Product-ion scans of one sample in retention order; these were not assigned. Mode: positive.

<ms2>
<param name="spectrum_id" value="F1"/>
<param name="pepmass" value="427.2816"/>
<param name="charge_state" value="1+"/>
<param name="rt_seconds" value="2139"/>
<ms2>
  <Peak x="111.0161" intensity="11"/>
  <Peak x="129.0281" intensity="24"/>
  <Peak x="137.0499" intensity="5"/>
  <Peak x="185.1233" intensity="15"/>
  <Peak x="203.1851" intensity="11"/>
  <Peak x="269.2049" intensity="100"/>
  <Peak x="287.1911" intensity="28"/>
  <Peak x="297.2989" intensity="9"/>
  <Peak x="315.2330" intensity="44"/>
  <Peak x="329.2896" intensity="7"/>
  <Peak x="339.3191" intensity="8"/>
  <Peak x="342.0863" intensity="8"/>
  <Peak x="343.1287" intensity="7"/>
  <Peak x="353.3477" intensity="9"/>
  <Peak x="367.2214" intensity="9"/>
  <Peak x="368.4523" intensity="4"/>
  <Peak x="369.2070" intensity="10"/>
  <Peak x="370.3245" intensity="5"/>
  <Peak x="382.3827" intensity="4"/>
  <Peak x="399.4571" intensity="5"/>
  <Peak x="409.2986" intensity="43"/>
  <Peak x="410.3665" intensity="14"/>
</ms2>
</ms2>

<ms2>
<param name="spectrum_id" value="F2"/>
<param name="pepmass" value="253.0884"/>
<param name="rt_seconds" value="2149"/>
<ms2>
  <Peak x="123.0380" intensity="13"/>
  <Peak x="128.9466" intensity="9"/>
  <Peak x="137.0104" intensity="5"/>
  <Peak x="141.1346" intensity="6"/>
  <Peak x="153.0318" intensity="7"/>
  <Peak x="156.1213" intensity="4"/>
  <Peak x="169.0875" intensity="5"/>
  <Peak x="179.1528" intensity="5"/>
  <Peak x="189.1741" intensity="5"/>
  <Peak x="192.9737" intensity="41"/>
  <Peak x="195.0198" intensity="26"/>
  <Peak x="196.2094" intensity="9"/>
  <Peak x="211.0732" intensity="59"/>
  <Peak x="217.1100" intensity="17"/>
  <Peak x="235.1653" intensity="100"/>
  <Peak x="236.2225" intensity="20"/>
</ms2>
</ms2>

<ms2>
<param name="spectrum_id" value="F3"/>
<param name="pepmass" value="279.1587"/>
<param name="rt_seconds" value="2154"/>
<ms2>
  <Peak x="135.0693" intensity="5"/>
  <Peak x="148.9226" intensity="29"/>
  <Peak x="166.9911" intensity="12"/>
  <Peak x="172.1308" intensity="8"/>
  <Peak x="181.1682" intensity="4"/>
  <Peak x="203.9878" intensity="6"/>
  <Peak x="205.1086" intensity="100"/>
  <Peak x="219.1024" intensity="8"/>
  <Peak x="221.1283" intensity="10"/>
  <Peak x="223.1781" intensity="6"/>
  <Peak x="236.2906" intensity="5"/>
  <Peak x="237.1246" intensity="5"/>
  <Peak x="243.1953" intensity="8"/>
  <Peak x="244.2305" intensity="7"/>
  <Peak x="261.2594" intensity="31"/>
  <Peak x="262.2889" intensity="10"/>
  <Peak x="263.3035" intensity="15"/>
</ms2>
</ms2>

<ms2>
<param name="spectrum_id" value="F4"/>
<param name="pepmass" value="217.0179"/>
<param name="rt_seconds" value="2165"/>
<ms2>
  <Peak x="115.0471" intensity="4"/>
  <Peak x="129.0648" intensity="8"/>
  <Peak x="130.1578" intensity="4"/>
  <Peak x="155.0320" intensity="97"/>
  <Peak x="157.1111" intensity="79"/>
  <Peak x="158.0086" intensity="6"/>
  <Peak x="173.1576" intensity="72"/>
  <Peak x="175.0105" intensity="5"/>
  <Peak x="199.0766" intensity="100"/>
  <Peak x="199.9671" intensity="4"/>
</ms2>
</ms2>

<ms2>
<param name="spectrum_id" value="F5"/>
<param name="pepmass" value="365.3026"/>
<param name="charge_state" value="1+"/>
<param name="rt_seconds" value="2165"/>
<ms2>
  <Peak x="90.0907" intensity="4"/>
  <Peak x="97.1009" intensity="7"/>
  <Peak x="100.8612" intensity="5"/>
  <Peak x="109.0851" intensity="4"/>
  <Peak x="109.1007" intensity="8"/>
  <Peak x="111.1169" intensity="10"/>
  <Peak x="113.0591" intensity="9"/>
  <Peak x="123.0805" intensity="5"/>
  <Peak x="123.1161" intensity="8"/>
  <Peak x="128.9537" intensity="6"/>
  <Peak x="136.9758" intensity="4"/>
  <Peak x="137.1321" intensity="8"/>
  <Peak x="151.1108" intensity="6"/>
  <Peak x="151.1483" intensity="6"/>
  <Peak x="155.1066" intensity="9"/>
  <Peak x="164.9193" intensity="6"/>
  <Peak x="206.9759" intensity="5"/>
  <Peak x="260.7453" intensity="5"/>
  <Peak x="365.3032" intensity="100"/>
</ms2>
</ms2>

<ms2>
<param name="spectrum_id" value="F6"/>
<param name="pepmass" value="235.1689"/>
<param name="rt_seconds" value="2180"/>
<ms2>
  <Peak x="111.0158" intensity="6"/>
  <Peak x="113.0079" intensity="4"/>
  <Peak x="122.9537" intensity="9"/>
  <Peak x="128.9481" intensity="12"/>
  <Peak x="137.1696" intensity="13"/>
  <Peak x="149.1049" intensity="7"/>
  <Peak x="151.1172" intensity="11"/>
  <Peak x="165.1409" intensity="7"/>
  <Peak x="177.1150" intensity="9"/>
  <Peak x="179.2095" intensity="53"/>
  <Peak x="193.0399" intensity="100"/>
  <Peak x="194.1015" intensity="9"/>
  <Peak x="199.2087" intensity="4"/>
  <Peak x="207.2514" intensity="23"/>
  <Peak x="217.2101" intensity="92"/>
</ms2>
</ms2>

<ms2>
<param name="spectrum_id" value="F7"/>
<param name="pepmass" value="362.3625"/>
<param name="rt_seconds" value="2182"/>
<ms2>
  <Peak x="154.0765" intensity="9"/>
  <Peak x="163.1555" intensity="8"/>
  <Peak x="175.1102" intensity="8"/>
  <Peak x="189.1769" intensity="10"/>
  <Peak x="193.0648" intensity="19"/>
  <Peak x="201.1170" intensity="12"/>
  <Peak x="203.2472" intensity="14"/>
  <Peak x="208.1146" intensity="10"/>
  <Peak x="270.2292" intensity="7"/>
  <Peak x="279.9036" intensity="19"/>
  <Peak x="280.8542" intensity="35"/>
  <Peak x="291.2730" intensity="19"/>
  <Peak x="293.1859" intensity="6"/>
  <Peak x="302.0856" intensity="9"/>
  <Peak x="303.3325" intensity="24"/>
  <Peak x="304.9927" intensity="8"/>
  <Peak x="307.0446" intensity="24"/>
  <Peak x="319.1186" intensity="39"/>
  <Peak x="319.8762" intensity="9"/>
  <Peak x="334.9651" intensity="12"/>
  <Peak x="344.2259" intensity="100"/>
  <Peak x="345.2680" intensity="88"/>
</ms2>
</ms2>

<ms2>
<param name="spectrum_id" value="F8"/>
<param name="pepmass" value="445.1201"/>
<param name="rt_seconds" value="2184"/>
<ms2>
  <Peak x="341.1215" intensity="7"/>
  <Peak x="401.4887" intensity="5"/>
  <Peak x="409.4452" intensity="5"/>
  <Peak x="427.4672" intensity="28"/>
  <Peak x="429.1422" intensity="100"/>
</ms2>
</ms2>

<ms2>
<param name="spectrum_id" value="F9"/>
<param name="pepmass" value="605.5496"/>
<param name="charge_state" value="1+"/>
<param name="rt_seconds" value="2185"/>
<ms2>
  <Peak x="247.2263" intensity="2"/>
  <Peak x="265.2872" intensity="11"/>
  <Peak x="267.3029" intensity="3"/>
  <Peak x="279.0414" intensity="1"/>
  <Peak x="293.2435" intensity="2"/>
  <Peak x="321.3389" intensity="3"/>
  <Peak x="331.6667" intensity="2"/>
  <Peak x="337.2758" intensity="1"/>
  <Peak x="487.2374" intensity="2"/>
  <Peak x="495.1884" intensity="1"/>
  <Peak x="505.4116" intensity="2"/>
  <Peak x="520.2596" intensity="4"/>
  <Peak x="545.5068" intensity="3"/>
  <Peak x="546.5873" intensity="2"/>
  <Peak x="547.5930" intensity="3"/>
  <Peak x="559.7695" intensity="2"/>
  <Peak x="562.0478" intensity="3"/>
  <Peak x="570.5891" intensity="1"/>
  <Peak x="587.5959" intensity="13"/>
  <Peak x="588.6177" intensity="6"/>
  <Peak x="589.5684" intensity="3"/>
  <Peak x="605.5413" intensity="100"/>
</ms2>
</ms2>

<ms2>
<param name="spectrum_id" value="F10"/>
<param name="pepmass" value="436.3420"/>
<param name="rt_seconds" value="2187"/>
<ms2>
  <Peak x="322.9336" intensity="6"/>
  <Peak x="347.2965" intensity="6"/>
  <Peak x="365.3704" intensity="16"/>
  <Peak x="379.0323" intensity="5"/>
  <Peak x="383.3889" intensity="6"/>
  <Peak x="391.2581" intensity="100"/>
  <Peak x="418.3547" intensity="18"/>
  <Peak x="419.3873" intensity="18"/>
</ms2>
</ms2>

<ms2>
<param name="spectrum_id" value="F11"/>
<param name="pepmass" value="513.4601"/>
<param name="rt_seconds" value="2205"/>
<ms2>
  <Peak x="168.0740" intensity="12"/>
  <Peak x="294.2616" intensity="13"/>
  <Peak x="313.2273" intensity="11"/>
  <Peak x="329.1681" intensity="9"/>
  <Peak x="393.3060" intensity="10"/>
  <Peak x="401.3828" intensity="12"/>
  <Peak x="402.1752" intensity="22"/>
  <Peak x="415.1883" intensity="10"/>
  <Peak x="427.8852" intensity="13"/>
  <Peak x="429.0638" intensity="20"/>
  <Peak x="432.1643" intensity="13"/>
  <Peak x="453.3722" intensity="22"/>
  <Peak x="454.1666" intensity="10"/>
  <Peak x="455.3531" intensity="26"/>
  <Peak x="458.2349" intensity="12"/>
  <Peak x="470.4293" intensity="9"/>
  <Peak x="472.8044" intensity="11"/>
  <Peak x="477.4436" intensity="10"/>
  <Peak x="495.3700" intensity="100"/>
  <Peak x="496.5045" intensity="57"/>
  <Peak x="497.4703" intensity="11"/>
  <Peak x="504.7173" intensity="25"/>
</ms2>
</ms2>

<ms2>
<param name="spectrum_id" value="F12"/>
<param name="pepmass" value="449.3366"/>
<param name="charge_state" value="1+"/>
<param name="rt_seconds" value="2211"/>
<ms2>
  <Peak x="95.0943" intensity="9"/>
  <Peak x="123.0966" intensity="7"/>
  <Peak x="205.1503" intensity="10"/>
  <Peak x="290.0223" intensity="7"/>
  <Peak x="337.3804" intensity="10"/>
  <Peak x="351.2607" intensity="9"/>
  <Peak x="364.0495" intensity="8"/>
  <Peak x="364.9460" intensity="7"/>
  <Peak x="389.4257" intensity="9"/>
  <Peak x="390.2158" intensity="13"/>
  <Peak x="391.2270" intensity="22"/>
  <Peak x="392.0591" intensity="8"/>
  <Peak x="393.2522" intensity="7"/>
  <Peak x="406.2235" intensity="9"/>
  <Peak x="411.3989" intensity="8"/>
  <Peak x="413.5095" intensity="8"/>
  <Peak x="423.2095" intensity="7"/>
  <Peak x="431.4299" intensity="100"/>
  <Peak x="432.3073" intensity="13"/>
  <Peak x="433.3430" intensity="11"/>
  <Peak x="438.8836" intensity="19"/>
  <Peak x="441.1227" intensity="28"/>
</ms2>
</ms2>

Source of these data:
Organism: Homo sapiens
MS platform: LTQ Orbitrap Velos
Sample: time: 7 hours; material: Calu-3 2B4 cells; treatment: icMERS-CoV infection; method: lipidomics, positive mode
Project: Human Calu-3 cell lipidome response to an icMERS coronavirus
